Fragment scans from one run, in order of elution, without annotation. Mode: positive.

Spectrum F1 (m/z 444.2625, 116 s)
large (>10%): 245.1266, 244.1315, 231.0984, 227.1052, 173.1268, 147.0759, 130.0508, 129.1003, 86.0958, 70.0658
small (<10%): 391.1999, 350.6548, 288.0800, 285.1664, 246.1207, 230.1164, 212.1275, 199.1469, 197.1222, 196.0468, 185.1070, 184.1059, 174.1301, 169.1410, 165.0708, 159.0951, 148.0731, 136.0720

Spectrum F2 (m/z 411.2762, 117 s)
large (>10%): 213.1249, 171.1503, 116.0720
small (<10%): 244.1347, 214.1293, 71.0706

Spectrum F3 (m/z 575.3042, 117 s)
large (>10%): 429.2181, 428.2159, 331.1651, 245.1296, 244.1285, 227.1060, 226.1221, 217.1363, 198.1243, 187.1104, 120.0860, 84.0828
small (<10%): 464.1605, 446.1298, 442.2379, 430.2095, 410.2003, 364.1667, 314.1560, 229.1155, 218.1452, 205.1278, 188.1102, 181.1039, 173.1266, 138.0495, 125.0695, 70.0719

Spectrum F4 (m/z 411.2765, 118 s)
large (>10%): 213.1235, 171.1514, 116.0685
small (<10%): 214.1251, 70.0660

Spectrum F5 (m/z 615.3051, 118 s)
large (>10%): 369.1773, 247.1122, 240.1330, 209.0921
small (<10%): 466.2271, 438.2331, 376.1555, 370.1755, 358.1485, 351.1649, 286.1389, 249.1063, 248.1159, 229.1573, 227.1053, 222.1208, 205.0956, 181.0958, 150.0602, 129.1040

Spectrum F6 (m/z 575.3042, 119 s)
large (>10%): 470.2369, 429.2088, 428.2129, 360.1475, 331.1631, 245.1269, 244.1315, 227.1130, 226.1190, 217.1314, 198.1317, 120.0793
small (<10%): 472.2563, 398.2534, 362.1461, 342.1843, 315.0593, 314.1210, 313.1323, 246.1225, 231.0975, 219.1137, 215.1440, 213.1043, 201.1177, 169.0948, 129.1220, 70.0640

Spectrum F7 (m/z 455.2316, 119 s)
large (>10%): 245.1179, 215.1400, 213.0888, 183.1470
small (<10%): 322.1816, 292.1271, 281.1120, 279.0958, 263.1406, 262.1633, 261.1323, 252.1671, 248.0543, 235.1167, 216.1538, 211.1601, 210.0963, 182.1392, 181.1084, 176.1420, 167.0831, 157.1109, 127.0517, 114.0674, 110.0797, 102.0595, 71.0706, 70.0683

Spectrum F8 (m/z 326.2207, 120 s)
large (>10%): 229.1558, 214.1245, 213.1229, 211.1483, 183.1541, 116.0719, 70.0656
small (<10%): 324.2219, 272.1967, 258.1645, 247.2523, 242.0977, 215.1352, 212.1341, 195.1111, 190.0287, 185.1657, 184.1494, 181.1320, 172.0551, 156.0640, 146.0344, 119.0702, 114.0948, 98.0642, 87.0959, 86.0971, 71.0653

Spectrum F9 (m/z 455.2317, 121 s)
large (>10%): 215.1405, 213.0908, 169.1330
small (<10%): 437.0491, 359.1518, 326.1530, 291.1828, 245.0921, 241.0835, 216.1424, 209.0981, 195.0794, 181.1037, 167.0829, 84.0439, 70.0672

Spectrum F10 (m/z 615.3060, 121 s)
large (>10%): 369.1699, 358.1638, 351.1685, 340.1783, 249.1116, 247.1136, 241.0894, 229.1529, 209.0998, 195.0755, 129.1005
small (<10%): 483.2556, 424.1665, 368.1710, 339.2054, 335.1703, 317.1678, 258.1063, 245.1220, 227.1092, 222.1275, 215.1395, 213.0919, 212.1063, 206.1061, 183.1215, 161.8602, 102.0662

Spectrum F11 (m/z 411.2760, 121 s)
large (>10%): 214.1289, 213.1262, 171.1533, 169.1360
small (<10%): 392.2349, 366.1973, 326.2105, 324.0842, 310.1688, 229.1544, 228.0750, 215.1416, 197.1195, 182.0621, 156.0822, 149.0522, 129.1005, 121.0396, 116.0759, 71.0761

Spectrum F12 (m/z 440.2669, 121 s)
large (>10%): 406.1797, 382.1386, 327.1747, 326.2026, 311.1687, 310.1375, 309.1433, 255.1342, 239.1445, 230.1155, 229.1533, 214.1004, 213.0960, 212.1058, 211.1419, 201.1220, 196.0622, 195.0785, 184.1102, 183.1474, 171.0754, 167.0854, 133.0556, 109.0392, 87.0959, 86.0975, 71.0761, 70.0673

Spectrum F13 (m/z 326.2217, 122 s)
large (>10%): 229.1560, 214.1262, 213.1260, 183.1501, 116.0715, 86.0984, 70.0671
small (<10%): 323.2148, 321.1874, 295.1662, 277.1721, 230.1589, 216.1354, 215.1376, 208.1130, 191.0370, 190.0298, 180.1089, 172.0391, 171.0865, 167.1493, 98.0588, 87.1019, 84.0771, 71.0695

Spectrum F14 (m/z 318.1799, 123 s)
large (>10%): 300.1694, 282.1569, 255.1187, 244.1678, 228.1283, 227.1205, 217.1387, 181.0965, 153.1026, 125.0751, 120.0808, 84.0829
small (<10%): 310.3258, 301.1690, 226.1538, 215.1152, 213.1285, 199.1201, 186.1093, 173.0884, 145.0945, 135.1073, 130.1163, 130.0655, 129.1003, 126.0839, 102.0919, 70.0665

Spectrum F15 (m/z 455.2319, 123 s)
large (>10%): 292.1304, 216.1434, 215.1424, 213.0909, 195.0773, 181.0987, 169.1358
small (<10%): 400.1642, 372.1000, 339.1377, 320.1259, 320.0233, 312.8574, 309.6637, 294.1268, 281.1140, 260.1756, 241.0855, 235.1170, 229.1640, 226.1188, 197.1338, 148.0730, 129.0956, 118.0915, 86.0995, 84.0420, 70.0664

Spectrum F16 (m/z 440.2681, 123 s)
large (>10%): 328.1663, 327.1688, 326.1999, 310.1385, 309.1479, 308.1548, 286.1685, 244.1668, 229.1579, 213.0936, 212.1045, 211.1380, 196.0574, 195.0818, 184.1096, 183.1520, 171.0803, 169.1354, 167.0820, 116.0708
small (<10%): 280.0981, 240.1213, 230.1209, 227.1057, 222.1268, 185.1106, 181.0915, 70.0505

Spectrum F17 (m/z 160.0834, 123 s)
large (>10%): 144.0446, 132.0548, 131.0705, 130.0655, 118.0657, 117.0603, 105.0497, 95.0562, 91.0538, 89.0458, 77.0424

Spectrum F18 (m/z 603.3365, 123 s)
large (>10%): 407.1954, 245.1333, 244.1308, 233.1317, 197.1259, 147.0763
small (<10%): 504.2462, 489.2421, 474.2676, 360.1888, 358.1721, 326.1693, 262.1431, 261.1249, 249.0797, 240.1280, 231.1082, 230.1589, 227.1013, 223.1254, 217.0853, 213.1471, 198.1280, 181.0658, 170.1412, 169.1378, 136.0753, 86.0936

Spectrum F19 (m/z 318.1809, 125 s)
large (>10%): 301.1737, 300.1714, 283.1501, 255.1149, 245.1639, 244.1671, 228.1204, 227.1182, 203.1222, 181.0987, 147.1185, 135.0924, 130.0677, 125.0752, 120.0856
small (<10%): 302.1812, 300.0304, 272.1964, 256.1302, 246.1707, 226.1536, 215.1131, 188.0708, 163.0497, 153.0851, 133.0701, 98.0623, 84.0800

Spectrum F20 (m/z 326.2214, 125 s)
large (>10%): 324.1871, 322.1803, 321.1936, 296.1668, 276.1731, 229.1542, 226.1214, 215.1359, 214.1346, 213.1249, 211.1484, 209.1036, 208.1085, 191.0814, 183.1508, 180.1130, 146.0249, 117.0755, 116.0723, 98.0623, 86.0994, 70.0666
small (<10%): 297.1734, 216.0509, 184.1578, 181.0914, 143.1203, 114.0879

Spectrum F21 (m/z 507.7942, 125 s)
large (>10%): 474.2046, 473.2198, 411.2952, 380.1968, 363.1772, 346.1532, 345.1706, 339.1962, 335.6835, 314.1754, 296.1634, 266.1259, 235.1198, 228.1133, 226.1153, 223.1211, 217.1183, 209.0953, 191.0898, 181.0949, 180.1126, 155.0921, 110.0738, 84.0419, 70.0675
small (<10%): 342.7153, 246.1180, 208.1061

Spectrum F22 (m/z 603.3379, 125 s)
large (>10%): 407.1921, 244.1306, 227.1040, 197.1307, 169.1335, 147.0769
small (<10%): 360.1932, 261.1201, 245.1344, 233.1311, 203.1046, 136.0791

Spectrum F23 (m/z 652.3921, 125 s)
large (>10%): 634.3569, 339.2038, 322.1794, 315.1764, 314.1734, 217.1196, 208.1080
small (<10%): 635.3604, 427.2586, 340.2066, 323.1800, 321.1929, 316.1796, 296.1610, 294.1799, 276.1695, 226.1221, 218.1197, 211.1464, 209.0954, 207.1037, 198.1264, 183.1494, 181.0964, 180.1134

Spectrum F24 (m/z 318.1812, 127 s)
large (>10%): 301.1737, 300.1723, 283.1492, 255.1085, 244.1639, 227.1191, 217.1312, 199.1218, 181.1028, 153.1063, 147.1146, 130.0766, 125.0739, 120.0882, 98.0621, 84.0827
small (<10%): 287.1716, 254.1308, 226.1663, 215.1219, 209.1193, 204.1176, 177.1076, 164.0945, 154.0984, 135.0922, 126.0550, 70.0650

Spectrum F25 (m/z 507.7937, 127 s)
large (>10%): 475.2042, 474.2164, 473.2192, 446.2169, 363.1794, 346.1562, 345.1659, 328.1876, 314.1764, 300.1414, 267.1291, 266.1270, 246.1237, 237.1170, 218.1217, 217.1185, 209.0945, 191.0818, 110.0706
small (<10%): 491.2383, 339.2071, 315.1694, 249.1046, 248.1156, 227.1092, 198.1226, 181.0995, 155.0947

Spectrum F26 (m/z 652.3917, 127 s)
large (>10%): 634.3545, 339.2037, 322.1786, 315.1757, 314.1725, 217.1194, 208.1081
small (<10%): 635.3542, 436.2552, 427.2572, 419.2285, 391.2348, 340.2064, 321.1925, 296.1578, 294.1902, 277.1718, 276.1717, 226.1190, 218.1244, 213.1284, 211.1441, 209.0981, 198.1269, 183.1501, 181.0974, 180.1131

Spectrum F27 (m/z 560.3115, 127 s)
large (>10%): 231.0999, 218.1246, 217.1190, 203.1022
small (<10%): 330.1867, 245.1125, 204.1049, 199.1070, 185.0930, 168.0705, 158.0790, 140.0729, 86.0956

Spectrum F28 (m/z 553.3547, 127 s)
large (>10%): 245.1311, 244.1295, 212.1017, 211.1450, 183.1467, 147.0815
small (<10%): 407.2602, 401.9633, 343.1934, 310.2057, 294.1809, 292.2010, 229.1534, 227.1012, 213.1281, 197.1225, 130.0549, 110.0730, 70.0663

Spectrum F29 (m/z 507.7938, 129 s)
large (>10%): 491.2338, 475.2152, 474.2075, 473.2259, 446.2135, 363.1783, 346.1549, 345.1688, 328.1852, 314.1714, 272.1437, 267.1299, 266.1248, 246.1243, 237.1151, 235.1208, 217.1190, 208.1069, 191.0848, 155.0939, 110.0714, 70.0669
small (<10%): 342.1844, 328.6889, 218.1243, 209.0923, 183.1501, 84.0483

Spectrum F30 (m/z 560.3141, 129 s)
large (>10%): 231.0992, 218.1208, 217.1193, 203.1032
small (<10%): 330.2045, 245.1139, 232.0984, 211.1434, 204.1052, 140.0699

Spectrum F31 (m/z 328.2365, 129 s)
large (>10%): 276.1699, 229.1567, 215.1390, 213.1217, 208.1083, 183.1500, 86.0975
small (<10%): 322.1787, 304.1646, 250.1569, 230.1651, 219.1348, 217.1202, 214.1251, 211.1416, 209.1132, 202.0629, 190.0250, 181.0966, 180.1092, 170.1372, 139.1224, 116.0749, 110.0731, 84.0828, 83.0632, 72.0789, 70.0670

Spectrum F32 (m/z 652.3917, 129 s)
large (>10%): 339.1996, 322.1753, 315.1763, 314.1715, 217.1184, 208.1086
small (<10%): 635.3396, 634.3501, 436.2601, 427.2537, 419.2307, 391.2387, 340.2039, 321.1917, 296.1567, 276.1693, 251.1055, 226.1208, 218.1263, 209.1007, 207.1018, 198.1181, 183.1471, 181.0978, 180.1170, 86.0994

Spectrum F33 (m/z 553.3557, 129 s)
large (>10%): 245.1307, 244.1292, 227.1072, 212.1098, 211.1457, 183.1498, 147.0770
small (<10%): 343.1991, 327.1643, 310.2055, 293.2063, 229.1499, 201.1210, 198.1228, 197.1304, 184.1077, 86.0976, 70.0694

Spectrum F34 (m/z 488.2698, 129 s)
large (>10%): 394.2440, 377.1512, 342.1832, 341.1891, 338.1755, 335.1814, 277.1719, 266.1311, 256.1403, 245.1274, 244.1280, 243.1116, 229.1541, 217.1331, 211.1400, 197.1371, 195.1008, 192.0336, 185.1712, 184.1433, 183.1598, 167.1162, 152.0708, 127.0877, 126.0551, 124.0735, 120.0837, 86.1010

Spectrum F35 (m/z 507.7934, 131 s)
large (>10%): 475.2124, 474.2094, 473.2180, 446.2148, 364.1835, 363.1765, 346.1553, 345.1660, 328.1823, 327.1534, 315.1771, 314.1696, 272.1400, 266.1268, 235.1191, 218.1212, 217.1202, 213.1267, 208.1140, 191.0840, 181.0966, 159.0900, 155.0986, 110.0738
small (<10%): 476.2433, 300.1437, 163.0951, 70.0664

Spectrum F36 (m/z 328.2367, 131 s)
large (>10%): 230.1575, 229.1564, 215.1399, 183.1510, 169.1329, 86.0972, 70.0664
small (<10%): 322.1706, 286.2224, 276.1762, 265.1648, 265.0925, 254.8059, 244.1748, 216.1390, 213.1254, 212.1419, 200.0837, 197.1303, 191.0771, 190.0447, 180.1492, 172.0428, 169.0749, 156.1060, 132.0941, 114.0948, 72.0814

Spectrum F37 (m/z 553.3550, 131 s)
large (>10%): 245.1310, 244.1312, 211.1451, 183.1522, 147.0787
small (<10%): 310.2142, 292.2024, 227.1052, 212.1472, 197.1279, 70.0695

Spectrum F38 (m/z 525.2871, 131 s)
large (>10%): 244.1309, 217.1198, 147.0773
small (<10%): 523.1943, 459.2031, 436.2897, 379.1970, 348.1769, 316.1732, 314.1686, 282.1551, 261.0860, 248.0948, 245.1331, 227.1053, 226.1210, 211.1511, 199.1021, 178.0253, 159.0183, 130.0486, 86.0968, 70.0635

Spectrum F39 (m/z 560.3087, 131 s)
large (>10%): 453.7965, 392.1982, 340.6536, 330.2058, 316.1609, 246.1329, 245.1139, 231.0995, 217.1198, 217.0265, 211.1418, 204.1000, 203.1067, 199.1140, 169.0947, 141.0983, 136.0807, 120.0827, 86.0985, 70.0641
small (<10%): 380.1598, 313.1602, 279.1133, 265.0554, 263.1382, 235.1228, 229.1595, 143.1051

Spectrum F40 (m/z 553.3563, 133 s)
large (>10%): 245.1337, 244.1315, 211.1457, 183.1507, 147.0783
small (<10%): 310.2161, 227.1026, 70.0677

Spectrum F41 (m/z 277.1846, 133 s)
large (>10%): 264.2102, 244.1286, 227.1017, 211.1453, 197.1298, 194.1381, 183.1490, 170.1373, 169.1346, 151.1200, 147.0747, 137.0759, 130.0534, 126.0552, 112.0816, 86.0957, 84.0480, 70.0676
small (<10%): 241.1518, 235.0876, 228.1037, 212.1525, 183.0696, 168.1644, 165.1401, 155.1518, 134.1015, 129.0497

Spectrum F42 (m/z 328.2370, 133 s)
large (>10%): 229.1550, 216.1403, 215.1409
small (<10%): 322.1721, 276.1725, 271.1248, 199.1200, 183.1505, 172.0465, 169.1372, 70.0680

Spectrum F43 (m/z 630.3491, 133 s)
large (>10%): 391.1993, 369.1932, 245.1324, 244.1307, 227.1051
small (<10%): 484.2574, 415.2119, 392.1983, 387.2068, 337.1801, 309.1926, 297.1735, 258.1598, 246.1336, 240.1324, 222.1301, 218.1359, 217.1232, 181.0962, 147.0789, 130.0488

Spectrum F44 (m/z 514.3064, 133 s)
large (>10%): 416.2240, 415.2182, 383.1880, 318.1631, 284.1265, 261.1418, 256.1311, 254.1464, 243.1353, 229.1560, 197.1300, 187.0761, 169.1302, 155.0835, 127.0886
small (<10%): 417.2208, 397.2072, 392.3481, 356.2055, 355.1900, 302.1348, 300.1613, 285.1279, 244.1287, 211.1452, 159.0797, 132.0997, 70.0673

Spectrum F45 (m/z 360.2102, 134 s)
large (>10%): 229.1559, 211.1417, 183.1528
small (<10%): 312.1985, 303.1255, 301.1423, 287.1829, 267.1304, 264.1385, 263.1436, 247.1218, 230.1746, 227.1324, 220.1049, 217.1391, 213.1245, 210.1611, 209.0630, 203.1517, 201.1161, 172.1218, 170.0542, 169.0665, 155.1280, 120.0807, 103.0536, 82.0267, 70.0730

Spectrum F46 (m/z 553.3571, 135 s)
large (>10%): 244.1322, 211.1455, 183.1506, 147.0787
small (<10%): 245.1338, 227.1042

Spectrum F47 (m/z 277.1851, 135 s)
large (>10%): 264.2095, 244.1296, 228.1709, 228.1035, 227.1056, 212.1457, 211.1466, 197.1329, 197.0655, 195.1221, 184.1525, 183.1510, 169.1310, 168.1807, 167.1573, 167.0090, 151.1290, 147.0780, 142.1127, 138.1318, 130.0519, 114.0538, 100.0796, 98.0642, 86.0950, 84.0455, 72.0856, 70.0671

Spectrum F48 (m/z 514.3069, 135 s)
large (>10%): 416.2235, 415.2178, 302.1335, 284.1247, 256.1314, 243.1348, 197.1299, 187.0752, 169.1352, 159.0755, 155.0831
small (<10%): 496.2714, 417.2218, 397.2050, 383.1915, 355.1950, 318.1664, 306.0984, 285.1270, 262.1530, 261.1415, 254.1513, 237.1269, 229.1540, 225.1290, 188.0763, 127.0912, 70.0701

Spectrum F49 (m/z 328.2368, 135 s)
large (>10%): 229.1556, 215.1384, 213.0817, 190.0338, 183.1589, 169.1410, 157.1029, 86.1007, 72.0843, 70.0677
small (<10%): 322.1702, 296.1631, 282.0961, 275.1909, 264.1072, 251.0751, 233.8284, 220.1360, 199.1316, 185.1624, 182.1048, 147.0201, 129.0713, 128.1028, 116.0729, 114.0538, 96.0779, 85.0851

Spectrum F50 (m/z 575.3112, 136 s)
large (>10%): 575.3171, 429.2192, 428.2134, 331.1597, 261.1220, 245.1310, 226.1228, 218.1454, 217.1342, 198.1246, 120.0816, 70.0694
small (<10%): 558.2446, 470.2583, 442.2401, 430.2141, 359.2008, 341.1972, 332.1625, 314.1361, 313.1519, 312.1358, 304.2027, 291.8134, 246.1306, 234.1111, 216.0937, 199.0763

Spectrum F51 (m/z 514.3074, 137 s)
large (>10%): 419.1972, 416.2239, 415.2243, 401.2012, 383.1858, 369.2321, 342.1842, 302.1356, 300.1524, 284.1253, 261.1346, 260.1136, 256.1318, 243.1371, 233.1303, 229.1566, 203.1007, 197.1327, 187.0722, 169.1327, 155.0846
small (<10%): 244.1382, 204.1065, 199.0738, 185.1624, 160.0808, 144.1208, 128.0812

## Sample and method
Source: Pseudomonas aeruginosa
Instrument: microTOF LC
Preparation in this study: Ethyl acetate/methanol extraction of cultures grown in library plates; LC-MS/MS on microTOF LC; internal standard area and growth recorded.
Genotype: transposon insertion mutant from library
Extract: ethyl acetate/methanol
Strain: PA14
Study: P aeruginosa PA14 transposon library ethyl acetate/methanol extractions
